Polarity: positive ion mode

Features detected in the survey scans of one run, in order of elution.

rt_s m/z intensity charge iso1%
203 998.631 9.7e3 - -
203 922.727 7.7e3 - -
203 755.060 1.6e4 - -
203 922.621 1.1e4 - -
203 755.240 8.8e3 - -
203 991.622 8.7e3 - -
203 692.220 7.0e3 - -
203 726.910 6.9e3 - -
203 656.160 6.7e3 - -
203 819.693 6.7e3 2 66
204 922.508 1.1e4 - -
204 922.844 6.5e3 - -
204 655.963 6.4e3 - -
204 425.397 5.9e4 1 8
204 411.191 1.5e4 - -
204 425.560 1.5e4 - -
204 830.669 1.3e4 - -
204 871.344 1.2e4 - -
204 873.344 1.0e4 - -
204 427.677 7.1e3 - -
204 932.944 1.9e4 - -
204 933.360 7.0e3 - -
205 511.328 1.3e4 2 41
205 387.137 8.4e3 - -
205 513.803 7.6e3 2 54
205 388.192 7.2e3 - -
206 203.063 1.8e4 1 13
206 805.387 1.0e4 - -
206 805.186 1.0e4 1 18
206 758.425 7.8e3 - -
206 805.799 6.3e3 - -
206 842.397 6.2e3 - -
206 873.942 5.9e3 2 103
206 637.868 8.9e3 - -
206 255.945 8.8e3 - -
207 411.170 2.9e4 1 19
207 638.361 9.7e3 - -
207 433.152 8.3e3 - -
207 533.340 1.3e4 2 55
207 535.816 8.4e3 2 66
207 241.114 8.7e3 - -
207 615.700 6.0e3 - -
208 237.002 7.1e3 - -
208 835.000 1.2e4 - -
208 329.185 1.1e4 1 21
208 573.280 6.7e3 2 62
208 395.172 6.2e3 3 53
208 750.457 1.1e4 - -
208 835.153 9.9e3 - -
208 557.829 8.6e3 2 53
209 555.351 1.4e4 1 19
209 304.248 9.2e3 - -
209 555.860 7.3e3 2 37
209 732.454 6.4e3 1 38
209 775.433 1.0e4 - -
209 775.568 7.8e3 - -
210 255.942 1.0e4 - -
210 331.210 2.0e4 1 17
210 577.367 1.6e4 2 48
210 579.842 9.0e3 - -
211 199.188 6.3e3 - -
211 298.042 5.5e4 - -
211 198.939 2.2e4 - -
211 316.054 1.9e4 - -
211 231.907 1.0e4 - -
211 280.094 8.8e3 - -
211 81.521 1.5e4 - -
212 599.380 1.3e4 1 24
212 255.945 1.1e4 - -
212 601.857 8.5e3 2 56
213 712.050 2.5e4 3 125
213 193.130 9.2e3 - -
213 847.712 7.1e3 - -
213 678.774 2.1e4 - -
213 678.573 2.0e4 - -
213 847.963 1.5e4 2 68
213 848.215 1.4e4 - -
213 678.974 1.3e4 - -
213 621.391 1.3e4 1 21
213 621.901 7.5e3 - -
213 623.868 7.2e3 2 63
213 686.364 7.0e3 - -
213 679.179 7.0e3 - -
213 686.161 6.0e3 - -
214 112.978 1.4e4 - -
214 156.041 1.3e4 - -
214 779.734 1.0e4 3 74
214 147.035 6.7e3 - -
214 649.266 5.8e3 - -
214 359.142 3.4e4 1 21
214 643.405 1.2e4 2 56
214 645.881 6.0e3 - -
215 255.942 1.0e4 - -
215 272.933 8.9e3 - -
215 165.049 7.8e3 - -
215 237.002 7.6e3 - -
215 142.977 4.4e4 - -
215 373.159 4.8e4 1 20
215 291.206 1.5e4 - -
216 695.883 5.0e4 2 73
